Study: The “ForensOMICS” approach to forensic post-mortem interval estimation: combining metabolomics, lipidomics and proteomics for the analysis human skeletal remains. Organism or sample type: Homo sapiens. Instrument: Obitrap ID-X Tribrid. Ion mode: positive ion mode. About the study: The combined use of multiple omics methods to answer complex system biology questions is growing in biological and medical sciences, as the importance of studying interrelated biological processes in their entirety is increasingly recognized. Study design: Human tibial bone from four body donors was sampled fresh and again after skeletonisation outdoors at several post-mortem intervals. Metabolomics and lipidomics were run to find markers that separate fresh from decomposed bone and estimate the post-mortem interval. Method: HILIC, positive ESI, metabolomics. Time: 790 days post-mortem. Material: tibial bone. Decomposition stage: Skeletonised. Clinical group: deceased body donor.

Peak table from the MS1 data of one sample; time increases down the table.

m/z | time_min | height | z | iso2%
797.4950 | 4.56 | 9.0e4 | 2 | -
865.5925 | 4.56 | 8.9e4 | 2 | -
305.1560 | 4.56 | 8.4e4 | - | -
923.6362 | 4.56 | 8.1e4 | 2 | -
393.2092 | 4.56 | 7.3e4 | - | -
666.1285 | 4.56 | 6.5e4 | 3 | -
429.1789 | 4.56 | 6.4e4 | - | -
349.1826 | 4.56 | 6.4e4 | - | -
848.5120 | 4.56 | 6.2e4 | - | -
255.1807 | 4.56 | 5.8e4 | - | -
249.1226 | 4.56 | 5.8e4 | - | -
754.4727 | 4.56 | 5.3e4 | - | -
602.9429 | 4.56 | 5.2e4 | - | -
640.7363 | 4.56 | 5.2e4 | - | -
312.1543 | 4.57 | 8.1e4 | - | -
144.1126 | 4.62 | 2.1e5 | - | -
244.1283 | 4.63 | 1.3e5 | - | -
281.1212 | 4.63 | 7.6e4 | - | -
126.0658 | 4.63 | 6.9e4 | - | -
353.1423 | 4.63 | 5.3e4 | - | -
383.1920 | 4.63 | 5.3e4 | - | -
594.4433 | 4.64 | 2.4e5 | - | -
138.0657 | 4.64 | 1.7e5 | - | -
266.1102 | 4.64 | 1.6e5 | - | -
422.2005 | 4.64 | 1.3e5 | - | -
314.1134 | 4.64 | 5.0e4 | - | -
419.1893 | 4.65 | 7.3e4 | - | -
585.3337 | 4.65 | 6.1e4 | - | -
173.4601 | 4.66 | 2.8e5 | - | -
339.1655 | 4.66 | 1.5e5 | - | -
285.1547 | 4.66 | 1.2e5 | - | -
307.1366 | 4.66 | 1.1e5 | - | -
644.4067 | 4.66 | 9.9e4 | - | -
211.1182 | 4.66 | 9.5e4 | - | -
553.0185 | 4.66 | 8.5e4 | - | -
842.0222 | 4.66 | 8.2e4 | - | -
668.9816 | 4.66 | 7.9e4 | - | -
181.0577 | 4.66 | 6.5e4 | - | -
627.0993 | 4.66 | 6.0e4 | - | -
528.9057 | 4.66 | 5.9e4 | - | -
539.7169 | 4.66 | 5.3e4 | - | -
236.1020 | 4.66 | 5.2e4 | - | -
114.0545 | 4.66 | 5.0e4 | - | -
489.8152 | 4.66 | 4.9e4 | - | -
170.1281 | 4.67 | 2.4e5 | - | -
280.1259 | 4.68 | 8.6e4 | - | -
456.1843 | 4.68 | 8.4e4 | - | -
110.0708 | 4.69 | 7.4e4 | - | -
282.1072 | 4.69 | 6.6e4 | - | -
452.1742 | 4.69 | 5.5e4 | - | -
379.1605 | 4.70 | 1.2e5 | - | -
216.0971 | 4.71 | 2.3e5 | - | -
199.0706 | 4.71 | 1.7e5 | - | -
365.1426 | 4.71 | 1.4e5 | - | -
254.0528 | 4.71 | 8.1e4 | - | -
430.2286 | 4.71 | 8.0e4 | - | -
343.1603 | 4.71 | 6.7e4 | - | -
159.0758 | 4.71 | 6.6e4 | - | -
434.2022 | 4.71 | 6.3e4 | - | -
337.1472 | 4.71 | 6.2e4 | - | -
284.1595 | 4.71 | 5.7e4 | - | -
171.0757 | 4.71 | 5.3e4 | - | -
378.1743 | 4.72 | 9.1e4 | - | -
378.2130 | 4.72 | 8.3e4 | - | -
127.0861 | 4.72 | 7.8e4 | - | -
170.0918 | 4.72 | 7.3e4 | - | -
363.1649 | 4.73 | 1.3e5 | 1 | -
292.1259 | 4.73 | 7.7e4 | - | -
144.1377 | 4.73 | 7.0e4 | - | -
385.1477 | 4.73 | 6.0e4 | - | -
371.1919 | 4.74 | 1.1e5 | - | -
309.0949 | 4.74 | 7.8e4 | - | -
356.1919 | 4.74 | 6.3e4 | - | -
183.0757 | 4.78 | 1.9e5 | - | -
226.1178 | 4.78 | 1.8e5 | - | -
514.2256 | 4.78 | 6.7e4 | - | -
271.1391 | 4.79 | 3.3e5 | 1 | -
194.1281 | 4.79 | 2.9e5 | - | -
509.4296 | 4.79 | 1.7e5 | 1 | -
329.1920 | 4.79 | 1.6e5 | - | -
596.3760 | 4.79 | 1.5e5 | - | -
316.1968 | 4.79 | 1.4e5 | - | -
705.0099 | 4.79 | 1.3e5 | - | -
612.7583 | 4.79 | 1.0e5 | - | -
296.1593 | 4.79 | 8.8e4 | - | -
622.4383 | 4.79 | 8.4e4 | - | -
598.0838 | 4.79 | 8.3e4 | - | -
344.1920 | 4.79 | 7.0e4 | - | -
582.3696 | 4.79 | 6.8e4 | - | -
411.2230 | 4.79 | 5.9e4 | - | -
583.7426 | 4.79 | 5.7e4 | - | -
665.7945 | 4.79 | 5.3e4 | - | -
380.3362 | 4.79 | 5.2e4 | - | -
287.2318 | 4.79 | 4.9e4 | - | -
315.1652 | 4.80 | 5.2e4 | - | -
226.0678 | 4.82 | 7.9e4 | - | -
345.1759 | 4.83 | 6.3e4 | - | -
429.2446 | 4.83 | 6.2e4 | - | -
166.0717 | 4.83 | 5.4e4 | - | -
256.1283 | 4.84 | 1.1e5 | - | -
312.1543 | 4.85 | 2.6e5 | 1 | -
311.1703 | 4.85 | 1.9e5 | - | -
442.2286 | 4.85 | 1.7e5 | 1 | -
788.6065 | 4.85 | 1.3e5 | - | -
173.4610 | 4.85 | 1.1e5 | - | -
145.1330 | 4.85 | 1.0e5 | - | -
295.1367 | 4.85 | 9.0e4 | - | -
105.0654 | 4.85 | 9.0e4 | - | -
468.2441 | 4.85 | 9.0e4 | - | -
327.3804 | 4.85 | 8.9e4 | - | -
820.0094 | 4.85 | 8.7e4 | - | -
245.1600 | 4.85 | 8.4e4 | - | -
345.2305 | 4.85 | 6.4e4 | - | -
128.0855 | 4.85 | 6.1e4 | - | -
655.0781 | 4.85 | 6.1e4 | - | -
412.2182 | 4.85 | 5.8e4 | - | -
464.2102 | 4.85 | 5.5e4 | - | -
367.1971 | 4.85 | 5.0e4 | - | -
241.1287 | 4.88 | 7.4e4 | - | -
155.1286 | 4.89 | 5.3e4 | - | -
252.0947 | 4.90 | 1.9e5 | - | -
199.1071 | 4.91 | 1.0e5 | - | -
167.0809 | 4.91 | 5.0e4 | - | -
267.1055 | 4.92 | 3.0e5 | 1 | -
212.1023 | 4.92 | 2.5e5 | 1 | -
228.0971 | 4.93 | 3.0e5 | 1 | -
330.1649 | 4.93 | 1.6e5 | 1 | -
245.1236 | 4.93 | 1.2e5 | - | -
213.0863 | 4.93 | 8.7e4 | - | -
512.2371 | 4.93 | 7.1e4 | - | -
279.1694 | 4.94 | 2.0e5 | 1 | -
450.1620 | 4.94 | 1.1e5 | - | -
405.0755 | 4.94 | 8.8e4 | - | -
646.9683 | 4.94 | 7.3e4 | - | -
391.0976 | 4.94 | 6.7e4 | - | -
319.1173 | 4.94 | 5.8e4 | - | -
426.2339 | 4.94 | 5.5e4 | - | -
344.2536 | 4.94 | 5.4e4 | - | -
171.1235 | 4.95 | 2.4e5 | - | -
160.1075 | 4.95 | 2.0e5 | - | -
185.0622 | 4.95 | 1.5e5 | - | -
218.1380 | 4.95 | 1.1e5 | - | -
901.6228 | 4.95 | 1.0e5 | - | -
230.1127 | 4.95 | 9.6e4 | - | -
200.1023 | 4.95 | 8.3e4 | - | -
249.0286 | 4.95 | 6.6e4 | - | -
185.0914 | 4.95 | 6.4e4 | - | -
290.1814 | 4.95 | 6.2e4 | - | -
697.4377 | 4.95 | 5.9e4 | - | -
556.4402 | 4.95 | 5.8e4 | - | -
663.4512 | 4.95 | 5.7e4 | - | -
539.7168 | 4.95 | 5.5e4 | - | -
945.6485 | 4.95 | 5.4e4 | 2 | -
456.2443 | 4.95 | 5.4e4 | - | -
144.0650 | 4.95 | 5.3e4 | - | -
229.1208 | 4.96 | 2.4e5 | - | -
550.1754 | 4.96 | 2.4e5 | - | -
173.4612 | 4.96 | 2.3e5 | - | -
174.1231 | 4.96 | 2.2e5 | - | -
222.0190 | 4.96 | 2.1e5 | - | -
245.1851 | 4.96 | 1.4e5 | - | -
819.5080 | 4.96 | 1.4e5 | - | -
778.5453 | 4.96 | 1.4e5 | - | -
755.2126 | 4.96 | 1.4e5 | - | -
385.1714 | 4.96 | 1.2e5 | - | -
508.9929 | 4.96 | 1.2e5 | - | -
534.2190 | 4.96 | 1.1e5 | - | -
470.2191 | 4.96 | 1.1e5 | - | -
771.0491 | 4.96 | 1.1e5 | - | -
582.0353 | 4.96 | 1.0e5 | - | -
629.3590 | 4.96 | 9.7e4 | - | -
800.5582 | 4.96 | 9.7e4 | - | -
423.2744 | 4.96 | 9.7e4 | - | -
607.7616 | 4.96 | 9.3e4 | - | -
367.1199 | 4.96 | 9.0e4 | - | -
482.2600 | 4.96 | 8.7e4 | - | -
494.3177 | 4.96 | 8.4e4 | - | -
184.7691 | 4.96 | 8.4e4 | - | -
593.0864 | 4.96 | 7.9e4 | - | -
588.1311 | 4.96 | 7.8e4 | - | -
688.4327 | 4.96 | 7.7e4 | - | -
183.3615 | 4.96 | 7.7e4 | - | -
594.9449 | 4.96 | 7.0e4 | - | -
550.9182 | 4.96 | 6.7e4 | - | -
626.3951 | 4.96 | 6.6e4 | - | -
553.2967 | 4.96 | 6.3e4 | - | -
892.5390 | 4.96 | 6.1e4 | - | -
612.4252 | 4.96 | 5.9e4 | - | -
359.1554 | 4.96 | 5.9e4 | - | -
597.0451 | 4.96 | 5.7e4 | - | -
529.2606 | 4.96 | 5.5e4 | - | -
733.2312 | 4.96 | 5.4e4 | - | -
330.1756 | 4.96 | 5.3e4 | - | -
304.1289 | 4.96 | 5.1e4 | - | -
201.0863 | 4.96 | 5.1e4 | - | -
536.4015 | 4.97 | 7.8e4 | - | -
313.1496 | 4.97 | 5.3e4 | - | -
860.6637 | 4.98 | 3.2e5 | - | -
535.9003 | 4.98 | 3.1e5 | - | -
548.7261 | 4.98 | 2.9e5 | - | -
